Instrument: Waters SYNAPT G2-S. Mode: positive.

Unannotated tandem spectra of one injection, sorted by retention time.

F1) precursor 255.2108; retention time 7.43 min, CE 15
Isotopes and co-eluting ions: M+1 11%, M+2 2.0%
124.9866 (100), 131.0867 (41), 143.0838 (33), 152.0579 (81), 171.1189 (53), 172.1255 (53), 173.1062 (56), 174.0213 (35), 184.0838 (53), 192.0677 (56), 197.0955 (56), 198.0632 (60), 198.1409 (56), 224.9032 (95), 236.8304 (51), 247.8772 (74)

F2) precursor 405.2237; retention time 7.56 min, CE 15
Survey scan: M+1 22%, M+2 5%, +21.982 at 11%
129.0712 (12), 135.0775 (8), 147.0786 (10), 158.0254 (10), 174.1048 (10), 198.8347 (11), 201.1259 (8), 207.1394 (8), 245.1918 (12), 257.1515 (10), 273.9973 (6), 347.2228 (9), 361.9348 (8), 383.7030 (9), 387.1786 (6), 387.2132 (9), 388.2156 (8), 405.2215 (100)

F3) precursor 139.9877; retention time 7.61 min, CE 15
100.1096 (100)

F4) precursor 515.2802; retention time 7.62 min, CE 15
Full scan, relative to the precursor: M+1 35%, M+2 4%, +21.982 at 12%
128.8715 (51), 131.9462 (37), 136.9984 (37), 141.0181 (37), 182.9470 (42), 199.0255 (100), 220.9905 (49), 235.0540 (53), 246.9385 (88), 247.0375 (98), 275.1128 (67), 279.0801 (53), 331.2000 (37), 397.0526 (35), 427.1627 (53), 474.2307 (84), 503.1229 (44)

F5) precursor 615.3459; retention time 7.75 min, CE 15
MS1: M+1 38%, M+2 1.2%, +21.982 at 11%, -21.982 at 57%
175.2176 (58), 245.1108 (53), 293.1793 (50), 332.2849 (44), 343.6760 (94), 345.1375 (100), 355.1707 (53), 371.0393 (50), 390.1863 (75), 392.8321 (56), 406.3629 (50), 443.2048 (50), 498.6523 (83), 526.6129 (92), 558.9275 (78), 580.9803 (89), 594.5958 (81), 601.2043 (92)

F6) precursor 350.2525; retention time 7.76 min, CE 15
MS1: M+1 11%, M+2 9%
105.0736 (68), 115.0862 (37), 115.0946 (100), 138.0234 (46), 145.1021 (39), 151.0974 (61), 158.1108 (54), 171.1179 (44), 173.1322 (46), 184.8916 (51), 192.0502 (63), 208.1248 (37), 211.1114 (39), 216.8317 (37), 228.1194 (49), 267.0270 (46), 272.8521 (37), 299.1354 (95)

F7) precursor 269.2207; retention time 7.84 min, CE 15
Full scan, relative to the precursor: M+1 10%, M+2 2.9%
149.0233 (100), 157.1006 (37), 169.0760 (29), 171.1030 (55), 171.1163 (43), 185.0966 (67), 188.0815 (37), 190.0187 (27), 216.1427 (33), 228.9494 (51)

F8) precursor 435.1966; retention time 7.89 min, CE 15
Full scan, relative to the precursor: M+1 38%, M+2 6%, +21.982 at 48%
105.0690 (55), 184.8939 (60), 202.0478 (100), 214.8362 (45), 228.9647 (40), 254.0359 (45), 260.0217 (48), 277.1977 (57), 280.7238 (45), 295.7992 (45), 353.0263 (60), 358.2383 (36), 361.2527 (48), 371.1653 (45), 376.2539 (36), 402.6812 (52), 427.7551 (40), 433.6704 (48)

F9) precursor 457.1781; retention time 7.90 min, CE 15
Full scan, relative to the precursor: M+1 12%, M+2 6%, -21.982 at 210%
150.0995 (31), 182.9284 (41), 184.8880 (26), 239.1805 (40), 282.1465 (33), 292.1804 (26), 315.6817 (100), 348.7848 (47), 357.0338 (33), 360.1294 (26), 374.7827 (36), 380.9613 (60), 429.2466 (36), 449.7391 (45)

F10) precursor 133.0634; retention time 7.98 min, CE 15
101.9478 (100), 109.3435 (85), 120.2335 (65)

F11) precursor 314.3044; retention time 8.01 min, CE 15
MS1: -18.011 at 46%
119.0871 (33), 134.0956 (49), 138.0686 (42), 141.0715 (49), 145.0626 (100), 156.0756 (51), 156.8878 (53), 162.0607 (51), 170.9350 (37), 195.0757 (74), 229.1512 (35), 243.7301 (70), 247.9488 (35), 251.9506 (60), 254.0608 (74)

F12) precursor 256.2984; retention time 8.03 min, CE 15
129.0687 (71), 144.0921 (45), 155.8663 (48), 156.8957 (58), 173.8802 (61), 184.1197 (68), 201.1107 (57), 207.0362 (100)
